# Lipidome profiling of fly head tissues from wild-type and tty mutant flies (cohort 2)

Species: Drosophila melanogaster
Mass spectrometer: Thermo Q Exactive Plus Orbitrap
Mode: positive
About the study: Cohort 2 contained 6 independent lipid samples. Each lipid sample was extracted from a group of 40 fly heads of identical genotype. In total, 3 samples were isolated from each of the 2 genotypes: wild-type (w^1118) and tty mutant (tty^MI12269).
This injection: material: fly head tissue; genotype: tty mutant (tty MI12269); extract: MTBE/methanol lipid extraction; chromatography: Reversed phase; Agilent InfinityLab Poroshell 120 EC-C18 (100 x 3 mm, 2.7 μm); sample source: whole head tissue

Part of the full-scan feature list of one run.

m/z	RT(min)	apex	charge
770.451	10.09	1.9e5	-
340.254	10.10	4.1e5	-
876.588	10.11	3.5e5	1
418.306	10.12	2.2e5	-
369.161	10.14	1.4e6	1
352.179	10.14	9.4e5	1
854.575	10.14	3.9e5	2
353.187	10.14	2.7e5	1
431.318	10.14	1.9e5	-
315.253	10.14	1.3e5	-
675.261	10.15	8.2e5	1
368.153	10.15	3.5e5	-
683.366	10.15	2.3e5	-
738.425	10.17	1.3e6	1
638.308	10.17	9.5e5	1
417.302	10.17	6.6e5	-
682.363	10.17	6.5e5	-
348.232	10.17	4.0e5	1
515.457	10.17	1.4e5	-
832.562	10.18	5.3e5	2
855.579	10.18	2.0e5	-
467.313	10.18	1.6e5	-
337.273	10.20	1.2e6	-
904.381	10.20	4.2e5	-
427.320	10.20	3.4e5	-
330.197	10.20	2.8e5	-
1013.564	10.20	2.6e5	1
697.363	10.20	1.4e5	-
852.353	10.20	1.3e5	1
515.351	10.21	4.1e5	1
920.404	10.21	3.3e5	1
726.416	10.21	1.9e5	-
457.350	10.21	1.4e5	-
537.333	10.22	1.3e6	1
374.317	10.22	2.9e5	-
903.378	10.23	6.3e5	-
400.342	10.23	5.2e5	1
452.394	10.24	4.0e5	-
459.269	10.24	3.3e5	-
338.277	10.24	3.2e5	-
356.287	10.25	1.1e6	1
810.549	10.25	5.9e5	2
795.526	10.25	1.4e5	2
466.329	10.28	7.0e5	1
426.306	10.28	5.3e5	-
415.335	10.28	3.7e5	1
447.284	10.28	3.5e5	-
430.258	10.28	3.4e5	-
408.368	10.28	3.2e5	1
554.345	10.28	2.6e5	-
899.504	10.28	2.2e5	-
626.483	10.28	1.5e5	-
527.379	10.30	1.5e5	-
788.536	10.31	5.7e5	2
691.313	10.32	2.9e5	-
365.266	10.33	6.8e5	-
343.284	10.33	2.1e5	-
360.310	10.33	2.0e5	1
789.539	10.34	3.1e5	-
669.331	10.34	3.0e5	-
392.352	10.34	2.5e5	1
357.384	10.34	1.6e5	-
766.523	10.35	5.3e5	1
506.476	10.35	2.2e5	-
305.247	10.38	6.2e5	1
505.472	10.38	6.1e5	-
767.024	10.38	4.7e5	1
413.324	10.38	2.1e5	-
501.297	10.39	2.0e5	-
366.269	10.39	1.9e5	-
582.457	10.39	1.7e5	1
394.344	10.39	1.4e5	-
562.326	10.41	4.4e5	1
1007.604	10.41	2.4e5	1
744.510	10.42	4.6e5	2
520.280	10.42	4.4e5	-
985.622	10.42	3.8e5	1
608.290	10.42	3.4e5	1
580.292	10.42	3.3e5	-
545.340	10.42	1.4e5	-
602.273	10.42	1.4e5	-
963.640	10.42	1.4e6	1
454.329	10.42	7.6e5	-
464.313	10.42	5.3e5	1
327.229	10.42	4.2e5	1
341.305	10.42	3.9e5	-
628.355	10.42	2.6e5	-
538.431	10.42	2.1e5	-
564.314	10.42	2.0e5	-
569.428	10.42	1.6e5	-
583.444	10.42	1.6e5	1
619.918	10.42	1.5e5	-
434.305	10.42	1.4e5	1
431.169	10.44	1.5e5	-
723.500	10.44	1.4e5	-
355.183	10.46	3.8e5	1
722.998	10.46	3.3e5	-
745.513	10.46	2.1e5	-
454.867	10.46	1.5e5	-
375.304	10.46	1.4e5	-
525.439	10.46	1.3e5	-
369.297	10.49	2.5e5	-
550.386	10.49	2.0e5	1
329.221	10.49	1.5e5	-
572.368	10.49	1.4e5	1
722.497	10.49	3.8e5	-
465.207	10.49	2.3e5	-
826.494	10.49	1.4e5	-
542.370	10.50	3.1e5	-
415.154	10.50	2.5e5	1
319.186	10.50	2.5e5	1
617.384	10.52	3.0e5	1
325.213	10.52	1.8e5	-
623.402	10.53	1.2e6	1
541.367	10.53	9.1e5	-
399.182	10.53	8.9e5	1
339.169	10.53	7.3e5	1
653.472	10.53	6.5e5	1
564.352	10.53	6.5e5	1
451.318	10.53	3.3e5	-
683.410	10.53	2.9e5	1
481.185	10.53	2.4e5	-
538.881	10.53	2.0e5	1
411.304	10.53	1.9e5	-
705.405	10.53	1.8e5	1
443.261	10.53	1.6e5	-
314.277	10.54	6.5e5	-
317.179	10.54	5.4e5	-
377.200	10.54	4.4e5	1
435.269	10.54	4.0e5	-
379.262	10.54	3.7e5	-
333.151	10.54	3.7e5	1
487.201	10.54	2.9e5	1
301.202	10.54	2.6e5	-
699.388	10.54	2.5e5	1
925.520	10.54	2.4e5	-
700.985	10.54	2.1e5	-
683.543	10.55	2.4e5	1
411.325	10.55	2.0e5	1
494.405	10.56	2.4e5	1
353.230	10.56	1.4e5	-
304.261	10.57	7.4e5	-
349.237	10.57	2.5e5	-
678.470	10.57	2.0e5	2
371.219	10.57	2.0e5	-
628.194	10.57	1.7e5	-
395.330	10.59	7.9e5	1
318.191	10.59	6.0e5	-
452.321	10.59	1.3e5	-
305.264	10.60	1.6e5	-
934.630	10.60	1.4e5	2
376.342	10.61	3.6e5	-
317.208	10.61	2.7e5	-
530.321	10.61	2.5e5	-
377.320	10.61	2.2e5	-
508.339	10.62	1.4e6	1
700.484	10.62	2.7e5	-
914.641	10.63	1.4e5	-
303.289	10.67	2.3e5	1
912.617	10.67	1.8e5	2
343.284	10.68	1.8e5	1
656.457	10.68	1.4e5	2
365.266	10.68	4.7e5	-
397.279	10.68	1.3e5	-
599.402	10.69	5.6e5	1
353.200	10.69	4.8e5	1
577.420	10.69	3.6e5	1
450.379	10.69	2.3e5	1
455.334	10.69	2.1e5	-
629.472	10.69	2.0e5	1
659.410	10.69	1.6e5	-
320.316	10.69	1.5e5	-
593.385	10.69	1.4e5	-
300.199	10.70	6.6e5	-
325.271	10.70	5.1e5	-
575.402	10.70	5.0e5	1
553.420	10.70	4.4e5	-
391.154	10.70	2.7e5	1
890.604	10.70	2.6e5	-
419.261	10.70	2.6e5	1
437.339	10.70	1.9e5	-
569.385	10.70	1.6e5	-
376.185	10.70	1.4e5	-
323.255	10.71	1.8e5	-
651.388	10.71	1.5e5	1
375.182	10.73	6.7e5	-
457.185	10.73	2.4e5	1
891.106	10.74	2.4e5	1
441.207	10.74	1.6e5	1
315.169	10.74	4.1e5	-
463.201	10.74	3.4e5	1
353.341	10.74	2.5e5	1
386.325	10.75	9.7e5	-
655.488	10.75	3.9e5	1
554.424	10.75	1.8e5	-
679.488	10.75	1.6e5	1
657.405	10.75	1.4e5	1
461.285	10.76	1.1e6	1
385.367	10.76	5.9e5	1
405.278	10.76	4.7e5	-
